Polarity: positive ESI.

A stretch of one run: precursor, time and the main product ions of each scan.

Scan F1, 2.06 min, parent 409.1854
data = [(130.9711, 0.107), (157.0858, 0.093), (181.0454, 0.078), (205.0547, 0.060), (218.0760, 0.104), (228.9043, 0.066), (233.0701, 0.170), (255.0905, 0.075), (287.2639, 0.093), (290.0569, 0.113), (290.2717, 0.063), (293.0591, 0.072), (321.1177, 0.063), (351.0967, 0.066), (365.1381, 0.066), (365.1634, 0.066), (367.1026, 0.078), (409.1851, 1.000)]

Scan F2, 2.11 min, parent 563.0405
data = [(175.1065, 0.060), (256.0509, 0.085), (266.0885, 0.066), (279.0865, 0.060), (290.0939, 0.066), (293.0144, 1.000), (294.0115, 0.133), (295.0119, 0.181), (295.1424, 0.073), (341.1986, 0.057), (376.1284, 0.053), (408.9814, 0.057), (430.0976, 0.080), (431.1954, 0.053), (492.9394, 0.053), (498.0172, 0.055), (531.2035, 0.085), (544.2175, 0.066)]

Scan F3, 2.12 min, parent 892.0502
data = [(156.0105, 0.287), (267.1693, 0.078), (271.0335, 0.584), (369.3990, 0.057), (393.9604, 0.107), (409.1777, 0.075), (415.9740, 0.078), (476.0037, 0.075), (482.9744, 0.066), (499.0609, 0.062), (539.9973, 0.132), (558.6319, 0.082), (622.0308, 1.000), (623.0273, 0.312), (624.0370, 0.125), (796.1187, 0.093), (796.9137, 0.061), (849.0376, 0.061)]

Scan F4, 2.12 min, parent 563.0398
data = [(127.0773, 0.045), (154.0160, 0.065), (185.0540, 0.054), (199.0577, 0.042), (265.1397, 0.041), (271.0302, 0.079), (281.0693, 0.048), (293.0136, 1.000), (293.1346, 0.042), (294.0169, 0.185), (295.0072, 0.171), (295.0894, 0.049), (295.1141, 0.049), (311.0222, 0.122), (330.0862, 0.049), (380.1055, 0.040), (433.0980, 0.057), (459.1056, 0.044)]

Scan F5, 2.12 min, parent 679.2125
data = [(253.0434, 0.066), (261.7805, 0.073), (268.9584, 0.068), (279.9745, 0.073), (323.0958, 0.073), (343.1052, 0.059), (378.0262, 0.057), (403.3675, 0.064), (409.1815, 1.000), (409.4467, 0.059), (410.1891, 0.344), (410.3670, 0.068), (573.6619, 0.077), (584.5189, 0.068), (627.8625, 0.077), (643.0482, 0.061), (662.2942, 0.064), (668.6635, 0.091)]

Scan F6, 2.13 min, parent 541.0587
data = [(149.0953, 0.053), (156.0111, 0.518), (158.0135, 0.083), (163.0239, 0.059), (177.9937, 0.061), (245.0680, 0.107), (257.0313, 0.068), (267.1222, 0.075), (268.1549, 0.061), (269.1431, 0.136), (271.0318, 1.000), (272.0362, 0.219), (273.0273, 0.086), (283.1562, 0.079), (325.1588, 0.086), (343.1268, 0.057), (345.0092, 0.072), (424.1608, 0.064)]

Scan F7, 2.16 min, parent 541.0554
data = [(108.0418, 0.060), (156.0107, 0.353), (270.9865, 0.034), (271.0324, 1.000), (272.0351, 0.141), (273.0309, 0.051), (283.1524, 0.044), (285.1112, 0.030), (425.1254, 0.035)]

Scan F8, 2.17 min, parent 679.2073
data = [(156.0108, 0.116), (157.0145, 0.043), (241.1618, 0.057), (271.0309, 0.135), (293.0164, 0.043), (348.0891, 0.056), (363.0059, 0.044), (407.1602, 0.058), (409.1846, 1.000), (410.1866, 0.244), (410.7378, 0.050), (411.2011, 0.121), (414.2258, 0.045), (429.0219, 0.043), (478.9865, 0.058), (505.1147, 0.062), (515.2519, 0.044), (622.0434, 0.052)]

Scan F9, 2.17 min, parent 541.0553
data = [(85.0279, 0.038), (151.0263, 0.037), (156.0118, 0.452), (157.0165, 0.081), (195.0317, 0.041), (234.9708, 0.036), (269.1437, 0.077), (270.9974, 0.051), (271.0323, 1.000), (272.0327, 0.203), (273.0278, 0.112), (283.1480, 0.065), (334.0851, 0.038), (341.1284, 0.036), (359.1046, 0.037), (363.0060, 0.054), (406.1785, 0.044), (538.2497, 0.040)]

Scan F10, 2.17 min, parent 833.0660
data = [(186.9581, 0.050), (243.0734, 0.046), (293.0144, 1.000), (294.0162, 0.198), (295.0115, 0.189), (311.0281, 0.102), (315.0938, 0.044), (386.1007, 0.056), (391.1771, 0.050), (399.4892, 0.047), (401.1627, 0.058), (540.0049, 0.049), (563.0261, 0.093), (563.1918, 0.047), (564.0435, 0.096), (565.0377, 0.144), (591.1709, 0.046), (829.0404, 0.047)]

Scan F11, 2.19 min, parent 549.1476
data = [(185.0944, 0.045), (224.1075, 0.071), (254.1061, 0.042), (271.0349, 0.049), (277.1031, 0.051), (279.1215, 1.000), (280.1194, 0.108), (281.1352, 0.124), (283.1540, 0.186), (336.2377, 0.045), (337.9789, 0.045), (347.0079, 0.040), (348.0920, 0.048), (363.0853, 0.058), (369.0234, 0.048), (381.0934, 0.040), (494.0280, 0.043), (515.2999, 0.042)]

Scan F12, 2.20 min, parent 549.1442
data = [(151.0738, 0.055), (181.0693, 0.050), (189.0246, 0.062), (189.1357, 0.070), (193.1102, 0.072), (234.9034, 0.060), (258.8892, 0.058), (279.1211, 1.000), (280.1208, 0.101), (281.1333, 0.202), (283.1512, 0.216), (293.0200, 0.099), (295.1170, 0.050), (306.0784, 0.062), (325.1625, 0.050), (393.1627, 0.050), (438.1126, 0.067), (472.0711, 0.062)]

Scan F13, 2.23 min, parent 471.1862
data = [(151.0741, 0.081), (196.0765, 0.108), (203.0544, 0.078), (216.0960, 0.096), (228.0399, 0.108), (229.0484, 0.099), (232.0703, 0.175), (234.0863, 0.199), (235.0857, 0.175), (245.9187, 0.078), (268.1596, 0.078), (283.1487, 0.142), (378.1161, 0.078), (383.1750, 0.099), (405.1819, 0.133), (468.1460, 0.084), (469.1720, 0.398), (471.1854, 1.000)]

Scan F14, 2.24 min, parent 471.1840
data = [(131.0064, 0.034), (200.9792, 0.034), (219.0715, 0.037), (233.0528, 0.035), (234.0900, 0.034), (243.0854, 0.055), (244.9934, 0.042), (283.1735, 0.034), (297.0508, 0.035), (361.0885, 0.035), (396.0830, 0.042), (397.1422, 0.035), (398.0733, 0.045), (451.0507, 0.038), (469.1678, 0.209), (469.2088, 0.046), (469.3860, 0.038), (471.1862, 1.000)]

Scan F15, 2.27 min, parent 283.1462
data = [(125.0621, 0.194), (151.0365, 0.257), (191.1060, 0.111), (191.9722, 0.132), (193.0443, 0.222), (193.0866, 0.125), (195.9865, 0.160), (208.1055, 0.215), (211.1005, 0.222), (211.1264, 0.118), (221.0473, 0.167), (255.0769, 0.139), (265.1421, 1.000), (267.1859, 0.201), (269.0208, 0.160), (281.1349, 0.292)]

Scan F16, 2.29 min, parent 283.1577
data = [(91.0512, 0.062), (93.0718, 0.054), (126.0995, 0.044), (146.9980, 0.060), (158.0905, 0.042), (164.0537, 0.080), (177.1083, 0.054), (187.0523, 0.068), (188.9859, 0.038), (233.0706, 0.060), (235.1048, 0.052), (236.1379, 0.050), (246.0773, 0.048), (253.0397, 0.066), (260.0908, 0.060), (265.1390, 0.151), (281.1388, 0.089), (283.1547, 1.000)]

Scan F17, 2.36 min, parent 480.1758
data = [(115.0349, 0.463), (121.0291, 0.366), (133.0499, 1.000), (191.0991, 0.329), (204.0838, 0.366), (209.1177, 0.342), (245.0295, 0.342), (250.0681, 0.329), (259.0738, 0.317), (260.0895, 0.329), (314.1160, 0.378), (358.1409, 0.354), (364.1626, 0.378), (368.1081, 0.342), (385.1099, 0.512), (465.2347, 0.329), (473.3443, 0.415), (478.2275, 0.342)]

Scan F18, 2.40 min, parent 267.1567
data = [(127.0749, 0.046), (142.0673, 0.058), (160.0298, 0.046), (174.9842, 0.051), (181.0815, 0.085), (187.1151, 0.041), (189.1288, 0.056), (209.1144, 0.039), (213.0352, 0.066), (231.1091, 0.058), (234.7770, 0.061), (236.0735, 0.044), (245.0895, 0.080), (249.1458, 0.107), (265.1164, 0.075), (267.1606, 1.000)]

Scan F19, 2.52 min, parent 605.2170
data = [(194.8759, 0.071), (210.9697, 0.088), (219.0173, 0.062), (229.9729, 0.074), (306.1782, 0.082), (307.1213, 0.074), (313.8917, 0.062), (338.0591, 0.074), (375.1437, 0.076), (391.1084, 0.074), (395.0923, 0.068), (397.1202, 0.062), (449.1956, 0.068), (463.1900, 0.065), (508.1335, 0.082), (513.0869, 0.088), (532.7687, 0.091), (605.2150, 1.000)]

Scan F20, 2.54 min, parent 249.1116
data = [(115.0312, 0.082), (129.0706, 0.043), (133.0341, 0.058), (143.0882, 0.048), (162.0720, 0.062), (163.1063, 0.048), (174.0686, 0.060), (179.9953, 0.077), (187.0720, 0.132), (189.0859, 0.091), (193.0847, 0.046), (194.0894, 0.055), (200.0410, 0.053), (205.0768, 0.072), (206.1025, 0.046), (221.0693, 0.108), (223.1130, 0.050), (249.1142, 1.000)]

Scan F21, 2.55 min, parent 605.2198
data = [(181.0471, 0.060), (219.1037, 0.069), (246.0641, 0.060), (297.1492, 0.093), (323.1464, 0.097), (335.1199, 0.064), (365.1842, 0.071), (367.1733, 0.060), (373.0933, 0.084), (386.0292, 0.060), (438.1104, 0.058), (486.6935, 0.077), (496.0418, 0.058), (561.0886, 0.058), (570.2615, 0.060), (591.1050, 0.071), (603.1998, 0.122), (605.2244, 1.000)]

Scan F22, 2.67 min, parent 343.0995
data = [(75.0505, 0.088), (125.0924, 0.076), (181.0489, 1.000), (183.1047, 0.072), (241.0803, 0.074), (258.0853, 0.094), (267.1151, 0.078), (285.0923, 0.082), (300.0880, 0.068), (317.0984, 0.162), (325.0919, 0.133), (325.1602, 0.078), (326.0931, 0.161), (341.0977, 0.167), (341.1562, 0.159), (341.1935, 0.521), (341.2660, 0.414), (343.0978, 0.125)]

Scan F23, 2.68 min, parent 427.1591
data = [(74.9831, 0.089), (123.0483, 0.110), (143.0694, 0.071), (147.0990, 0.077), (165.0036, 0.083), (181.0490, 0.080), (183.0288, 0.089), (187.0302, 0.140), (265.1075, 0.107), (299.1434, 0.077), (310.0351, 0.083), (321.7873, 0.137), (380.1282, 0.098), (395.1521, 0.077), (425.1377, 0.122), (425.2131, 0.092), (425.6562, 0.089), (427.1570, 1.000)]

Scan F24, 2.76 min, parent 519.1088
data = [(180.0770, 0.037), (180.9426, 0.033), (181.0561, 0.074), (183.0318, 0.030), (200.0869, 0.043), (205.0897, 0.032), (225.0550, 0.030), (252.0601, 0.037), (267.1591, 0.088), (312.1158, 0.033), (360.1368, 0.050), (440.6767, 0.032), (462.4864, 0.036), (466.1212, 0.036), (469.1816, 0.040), (478.1145, 0.030), (501.1158, 0.036), (519.1158, 1.000)]

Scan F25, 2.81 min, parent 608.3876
data = [(89.0386, 0.407), (137.0614, 0.469), (152.9835, 0.346), (184.0034, 0.346), (267.1547, 0.568), (297.0561, 0.346), (355.2435, 0.383), (377.2375, 0.321), (383.1465, 0.432), (401.0811, 0.346), (419.1324, 0.407), (422.1283, 0.395), (525.0529, 0.333), (547.2261, 0.370), (552.7038, 0.593), (563.1847, 0.580), (591.3627, 0.691), (608.3935, 1.000)]

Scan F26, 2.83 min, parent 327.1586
data = [(105.0691, 0.173), (116.9853, 0.110), (131.0495, 0.261), (133.0632, 0.553), (137.0591, 1.000), (145.0636, 0.170), (151.0746, 0.217), (163.0759, 0.459), (187.0469, 0.113), (228.9838, 0.138), (253.0494, 0.120), (295.1366, 0.245), (296.1351, 0.223), (303.1279, 0.123), (325.1375, 0.182), (325.1699, 0.135), (325.1953, 0.220), (327.1623, 0.833)]

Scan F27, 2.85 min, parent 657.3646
data = [(165.1289, 0.022), (235.0746, 0.021), (291.0504, 0.024), (323.0047, 0.022), (341.1315, 0.025), (389.1312, 0.022), (393.1845, 0.040), (394.1926, 0.026), (412.2408, 0.035), (451.0275, 0.022), (489.1789, 0.020), (551.1414, 0.022), (571.9327, 0.025), (579.1816, 0.026), (607.1702, 0.021), (616.0497, 0.021), (655.1948, 0.035), (657.3696, 1.000)]

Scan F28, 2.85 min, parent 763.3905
data = [(177.0903, 0.086), (238.0523, 0.099), (249.0883, 0.083), (270.1061, 0.083), (273.0105, 0.083), (310.9988, 0.080), (381.9594, 0.105), (393.1113, 0.086), (393.1878, 1.000), (394.1931, 0.268), (394.2365, 0.086), (490.2221, 0.092), (505.5762, 0.096), (550.6574, 0.089), (555.6907, 0.089), (586.0378, 0.096), (630.2437, 0.102), (675.7360, 0.121)]

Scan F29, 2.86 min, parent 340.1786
data = [(95.0501, 0.097), (141.0923, 0.044), (153.0961, 0.048), (155.0712, 0.042), (165.0909, 0.042), (181.0398, 0.065), (207.1295, 0.053), (213.0862, 0.059), (250.9369, 0.044), (252.9984, 0.044), (265.1262, 0.082), (279.1176, 0.046), (294.9921, 0.044), (307.2085, 0.042), (329.1130, 0.114), (338.1306, 0.067), (338.1668, 0.046), (340.1794, 1.000)]

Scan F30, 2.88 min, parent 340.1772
data = [(95.0513, 0.093), (117.0514, 0.089), (124.9925, 0.073), (151.0780, 0.083), (167.1054, 0.080), (177.0442, 0.112), (179.0184, 0.115), (187.1536, 0.096), (195.0833, 0.077), (208.9668, 0.137), (219.1096, 0.083), (223.1266, 0.102), (248.0948, 0.131), (266.9281, 0.096), (267.1111, 0.083), (319.1191, 0.083), (335.0674, 0.080), (340.1790, 1.000)]

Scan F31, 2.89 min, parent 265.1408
data = [(84.9596, 0.033), (149.1049, 0.047), (151.0777, 0.033), (151.1129, 0.028), (175.0313, 0.043), (178.1294, 0.028), (180.9493, 0.034), (195.0100, 0.041), (196.0585, 0.043), (205.0858, 0.034), (209.1177, 0.034), (235.0937, 0.033), (239.0714, 0.038), (246.1256, 0.030), (247.0658, 0.043), (249.1472, 0.053), (260.0144, 0.033), (265.1428, 1.000)]

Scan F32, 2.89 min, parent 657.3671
data = [(205.0453, 0.053), (255.9973, 0.082), (257.9762, 0.049), (311.0739, 0.070), (313.0894, 0.059), (379.1425, 0.053), (389.4432, 0.068), (393.1482, 0.051), (403.1636, 0.078), (417.0793, 0.068), (471.2073, 0.053), (486.1339, 0.055), (511.1903, 0.072), (565.1235, 0.057), (619.1877, 0.087), (623.2530, 0.068), (654.2074, 0.051), (657.3704, 1.000)]

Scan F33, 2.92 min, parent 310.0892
data = [(81.0320, 0.367), (85.0287, 0.437), (130.0302, 0.266), (133.0595, 0.367), (137.0112, 0.258), (161.0606, 0.336), (197.0143, 0.328), (213.0525, 0.266), (219.0221, 0.250), (219.0583, 0.266), (231.0274, 0.258), (237.0294, 0.266), (263.0861, 0.320), (275.0516, 0.281), (308.1337, 0.258), (308.1551, 0.390), (308.1827, 0.312), (310.0899, 1.000)]

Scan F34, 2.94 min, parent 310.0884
data = [(79.0537, 0.199), (97.0309, 0.271), (123.0423, 0.159), (127.0724, 0.132), (128.9817, 0.192), (129.0508, 0.132), (145.0482, 0.139), (153.0932, 0.132), (160.0547, 0.199), (205.1185, 0.146), (217.0030, 0.146), (221.0482, 0.212), (229.1103, 0.146), (238.1115, 0.232), (265.1236, 0.139), (268.1018, 0.179), (308.1595, 0.867), (310.0889, 1.000)]

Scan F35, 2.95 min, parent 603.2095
data = [(87.0418, 0.043), (165.1397, 0.054), (184.0954, 0.054), (233.0761, 0.041), (245.0693, 0.041), (319.0955, 0.048), (319.1973, 0.041), (327.1589, 0.046), (395.2048, 0.063), (399.1838, 0.043), (429.1380, 0.049), (429.2433, 0.049), (441.1558, 0.056), (545.2239, 0.068), (586.0939, 0.046), (600.2599, 0.054), (601.2612, 0.046), (603.2066, 1.000)]

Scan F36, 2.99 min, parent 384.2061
data = [(100.9896, 0.093), (102.0617, 0.052), (136.1034, 0.048), (153.0534, 0.055), (166.0911, 0.048), (184.0289, 0.082), (186.0177, 0.048), (203.0594, 0.059), (205.1298, 0.086), (211.0675, 0.055), (219.0171, 0.048), (246.1718, 0.050), (255.0882, 0.052), (307.1324, 0.057), (329.1212, 0.048), (359.0741, 0.064), (381.6984, 0.123), (384.2041, 1.000)]

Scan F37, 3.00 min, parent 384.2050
data = [(113.0603, 0.074), (137.0623, 0.080), (166.0970, 0.054), (175.0757, 0.074), (183.0619, 0.054), (205.1345, 0.120), (227.0109, 0.054), (230.9641, 0.071), (259.0834, 0.057), (265.1062, 0.094), (285.1403, 0.077), (326.9804, 0.066), (331.2340, 0.083), (350.2083, 0.094), (351.1822, 0.057), (382.2082, 0.125), (382.6928, 0.088), (384.2076, 1.000)]

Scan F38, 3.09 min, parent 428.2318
data = [(89.0616, 0.069), (127.0788, 0.106), (128.0697, 0.054), (133.0858, 0.096), (190.0576, 0.056), (202.9433, 0.063), (232.0697, 0.123), (247.0881, 0.048), (256.0451, 0.065), (275.9474, 0.050), (298.9916, 0.075), (387.0446, 0.063), (401.1728, 0.056), (402.8839, 0.050), (417.7489, 0.061), (418.7611, 0.079), (425.7181, 0.056), (428.2312, 1.000)]

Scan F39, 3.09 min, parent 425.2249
data = [(133.0898, 0.227), (166.0863, 0.399), (168.0872, 0.196), (181.9831, 0.203), (183.0309, 0.178), (188.1007, 0.153), (223.0378, 0.172), (225.1777, 0.153), (251.0716, 0.276), (271.0993, 0.209), (339.1147, 0.160), (351.1038, 0.239), (391.2692, 0.153), (405.2188, 0.184), (409.1198, 0.160), (423.2401, 0.196), (423.6808, 0.160), (425.2213, 1.000)]

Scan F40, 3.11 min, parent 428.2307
data = [(99.0506, 0.076), (190.9948, 0.073), (198.9741, 0.073), (216.1026, 0.079), (221.0975, 0.111), (222.0826, 0.079), (226.9997, 0.094), (254.1467, 0.091), (276.1532, 0.070), (305.0693, 0.114), (317.2082, 0.079), (356.0630, 0.070), (369.1604, 0.073), (417.2397, 0.094), (426.2007, 0.111), (426.2408, 0.109), (426.2876, 0.097), (428.2292, 1.000)]

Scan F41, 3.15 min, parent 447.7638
data = [(128.9939, 0.771), (177.1106, 0.792), (196.0368, 0.687), (216.0569, 0.542), (216.0822, 0.687), (225.1117, 0.583), (235.1300, 0.562), (243.1544, 0.562), (267.1241, 0.604), (307.0471, 0.625), (312.0414, 0.583), (316.0609, 0.604), (325.0964, 0.562), (336.0799, 0.625), (402.2102, 0.583), (425.2217, 0.562), (439.2584, 1.000), (445.1996, 0.708)]

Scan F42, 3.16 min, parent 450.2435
data = [(107.0701, 0.060), (133.0867, 0.109), (166.0059, 0.058), (175.0034, 0.058), (181.0634, 0.058), (190.8955, 0.060), (201.0800, 0.060), (232.1305, 0.078), (243.1606, 0.067), (267.0909, 0.067), (273.0430, 0.067), (309.1127, 0.069), (311.1016, 0.069), (342.0895, 0.060), (389.1420, 0.065), (448.1833, 0.118), (448.2803, 0.076), (450.2494, 1.000)]

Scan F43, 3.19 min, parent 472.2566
data = [(89.0582, 0.072), (151.0779, 0.056), (166.0433, 0.085), (258.9836, 0.090), (282.7917, 0.074), (292.0777, 0.074), (317.1375, 0.058), (345.0938, 0.061), (352.9393, 0.063), (358.0791, 0.070), (390.0059, 0.081), (400.9185, 0.061), (412.5057, 0.065), (469.2536, 0.130), (469.7394, 0.121), (470.1866, 0.061), (470.2419, 0.090), (472.2567, 1.000)]

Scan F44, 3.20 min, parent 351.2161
data = [(173.0113, 0.050), (178.0831, 0.034), (181.0819, 0.050), (194.0928, 0.039), (216.1287, 0.055), (247.0893, 0.044), (247.9369, 0.039), (265.0927, 0.049), (271.1248, 0.049), (291.1048, 0.052), (293.1804, 0.070), (324.9120, 0.046), (333.2027, 0.151), (338.9713, 0.044), (349.0081, 0.034), (349.1639, 0.036), (349.1970, 0.109), (351.2118, 1.000)]

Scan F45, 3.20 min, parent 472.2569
data = [(115.0777, 0.050), (133.0865, 0.114), (142.0931, 0.035), (159.0718, 0.045), (163.0587, 0.046), (175.0695, 0.039), (203.0648, 0.045), (223.0977, 0.038), (259.0884, 0.035), (370.2462, 0.041), (415.2994, 0.039), (416.1220, 0.037), (463.7758, 0.050), (469.1538, 0.038), (469.2466, 0.148), (469.2919, 0.053), (469.7560, 0.126), (472.2569, 1.000)]

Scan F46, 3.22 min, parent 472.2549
data = [(89.0585, 0.076), (126.0680, 0.082), (133.0865, 0.187), (134.0874, 0.070), (165.1041, 0.073), (177.1164, 0.082), (210.1192, 0.101), (235.0727, 0.082), (255.1505, 0.089), (276.1601, 0.076), (278.0782, 0.101), (295.0043, 0.076), (303.0495, 0.070), (424.9390, 0.108), (458.2285, 0.070), (469.2509, 0.250), (470.2613, 0.076), (472.2560, 1.000)]

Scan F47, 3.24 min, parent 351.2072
data = [(123.0782, 0.492), (211.1800, 0.446), (219.0662, 0.369), (235.0965, 1.000), (253.0563, 0.631), (253.1203, 0.354), (257.1729, 0.446), (262.1559, 0.385), (265.0043, 0.584), (271.9457, 0.431), (283.0496, 0.400), (297.2277, 0.400), (308.1227, 0.446), (328.0006, 0.569), (333.1951, 0.769), (334.2030, 0.400), (349.1429, 0.446), (349.1987, 0.523)]

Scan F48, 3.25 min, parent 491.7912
data = [(133.0901, 0.528), (140.9944, 0.642), (180.0201, 0.509), (188.0975, 0.717), (210.1153, 0.736), (245.0465, 0.528), (254.9232, 0.604), (276.1599, 0.547), (276.9980, 0.660), (320.1944, 0.755), (321.9717, 0.604), (334.0769, 0.528), (339.1911, 0.773), (343.1466, 0.622), (385.1090, 0.622), (416.8206, 0.736), (426.6944, 1.000), (472.2930, 0.792)]

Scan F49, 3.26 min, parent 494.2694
data = [(87.0421, 0.070), (107.0467, 0.087), (142.9189, 0.067), (162.0865, 0.075), (210.1167, 0.104), (221.1395, 0.159), (229.0947, 0.075), (270.9448, 0.070), (279.1229, 0.072), (311.1183, 0.078), (371.1280, 0.096), (404.1299, 0.072), (417.9635, 0.078), (428.5145, 0.107), (483.2693, 0.070), (491.7517, 0.122), (492.2650, 0.070), (494.2715, 1.000)]

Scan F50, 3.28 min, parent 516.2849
data = [(208.9662, 0.078), (217.0791, 0.059), (229.0458, 0.062), (245.0891, 0.071), (257.0385, 0.057), (289.0190, 0.059), (298.1638, 0.059), (311.1020, 0.073), (368.0762, 0.059), (382.0386, 0.114), (422.1034, 0.057), (439.6646, 0.059), (467.0762, 0.059), (497.1468, 0.062), (513.2714, 0.211), (513.7726, 0.128), (514.2886, 0.071), (516.2784, 1.000)]

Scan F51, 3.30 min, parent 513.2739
data = [(89.0577, 0.766), (133.0873, 0.574), (166.0916, 1.000), (188.0346, 0.574), (191.0648, 0.702), (219.0924, 0.574), (232.1297, 0.702), (261.0200, 0.553), (271.0583, 0.638), (297.7158, 0.553), (305.0633, 0.745), (312.9417, 0.553), (313.0738, 0.617), (365.1292, 0.638), (391.2134, 0.787), (439.1400, 0.702), (441.9962, 0.681), (470.3024, 0.596)]

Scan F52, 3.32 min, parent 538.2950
data = [(123.0772, 0.078), (124.9923, 0.098), (166.0919, 0.135), (184.0636, 0.072), (212.0158, 0.080), (221.0507, 0.092), (241.0451, 0.078), (251.0813, 0.126), (261.1349, 0.106), (268.8869, 0.080), (291.0132, 0.075), (321.1227, 0.121), (410.1450, 0.083), (433.1697, 0.106), (458.3151, 0.101), (527.8022, 0.149), (535.8144, 0.098), (538.2965, 1.000)]

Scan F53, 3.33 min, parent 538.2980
data = [(204.1099, 0.040), (205.1193, 0.071), (219.1227, 0.037), (221.1098, 0.042), (246.0478, 0.039), (262.0936, 0.044), (263.1299, 0.047), (286.1505, 0.043), (298.1672, 0.042), (336.1443, 0.039), (348.1552, 0.047), (474.9689, 0.044), (523.7458, 0.048), (527.3080, 0.086), (527.7964, 0.040), (535.7879, 0.108), (536.3201, 0.125), (538.2944, 1.000)]

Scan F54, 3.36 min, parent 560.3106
data = [(131.0423, 0.078), (163.0711, 0.067), (227.0872, 0.067), (273.0445, 0.073), (282.1328, 0.078), (309.0013, 0.084), (359.1843, 0.080), (397.1644, 0.071), (399.1007, 0.078), (425.6867, 0.064), (433.6629, 0.067), (435.0579, 0.064), (442.2454, 0.071), (552.2756, 0.075), (557.8123, 0.086), (557.8294, 0.095), (558.2925, 0.067), (560.3088, 1.000)]

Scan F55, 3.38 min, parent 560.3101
data = [(111.0789, 0.122), (135.0004, 0.095), (144.0759, 0.089), (156.0132, 0.092), (199.1277, 0.102), (208.9491, 0.109), (309.1355, 0.092), (309.9807, 0.102), (329.1013, 0.092), (339.1187, 0.095), (358.1447, 0.095), (360.1178, 0.089), (523.2976, 0.112), (527.1098, 0.122), (537.1202, 0.105), (549.3323, 0.141), (558.3199, 0.105), (560.3058, 1.000)]

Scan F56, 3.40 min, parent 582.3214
data = [(124.9983, 0.085), (161.0614, 0.111), (184.0695, 0.119), (184.0938, 0.088), (189.0318, 0.088), (216.0902, 0.080), (252.1027, 0.085), (285.9819, 0.077), (328.1064, 0.080), (336.9615, 0.077), (352.1820, 0.114), (372.1922, 0.101), (486.1280, 0.127), (519.1622, 0.077), (579.3053, 0.143), (579.3657, 0.106), (580.2678, 0.098), (582.3254, 1.000)]

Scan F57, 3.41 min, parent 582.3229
data = [(133.0834, 0.121), (151.0802, 0.070), (184.0737, 0.086), (219.1210, 0.055), (267.1597, 0.059), (321.1660, 0.057), (344.6568, 0.053), (375.0833, 0.061), (376.0956, 0.052), (429.2075, 0.059), (494.0605, 0.055), (521.0828, 0.062), (523.0305, 0.057), (525.2971, 0.053), (579.3127, 0.105), (579.8358, 0.107), (580.8046, 0.073), (582.3224, 1.000)]

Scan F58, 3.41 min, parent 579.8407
data = [(89.0610, 0.839), (142.0522, 0.964), (156.0172, 0.518), (166.0925, 0.893), (177.1101, 1.000), (210.1177, 0.982), (266.0807, 0.571), (288.9626, 0.482), (319.0533, 0.768), (329.1267, 0.536), (360.9615, 0.518), (385.1046, 0.554), (396.1288, 0.482), (450.9915, 0.482), (564.2711, 0.482), (571.8410, 0.518), (577.3010, 0.482), (578.3069, 0.679)]

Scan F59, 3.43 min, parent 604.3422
data = [(120.0528, 0.051), (124.0378, 0.058), (191.1356, 0.053), (280.9102, 0.058), (298.1616, 0.058), (299.6725, 0.055), (377.1373, 0.080), (384.0721, 0.051), (413.4836, 0.082), (438.5229, 0.051), (444.1307, 0.053), (523.2839, 0.062), (536.6125, 0.062), (568.1503, 0.051), (570.4968, 0.055), (593.8470, 0.057), (601.5681, 0.051), (604.3351, 1.000)]

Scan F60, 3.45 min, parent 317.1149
data = [(98.9738, 0.163), (107.0486, 0.319), (131.0612, 0.086), (147.0836, 0.115), (162.0367, 0.074), (176.0320, 0.130), (177.0104, 0.120), (185.0407, 0.480), (194.0448, 0.079), (201.0111, 0.110), (251.0918, 0.259), (251.2867, 0.115), (252.0946, 0.130), (283.1698, 0.077), (286.0874, 0.077), (291.0433, 0.235), (315.1871, 0.117), (317.1168, 1.000)]
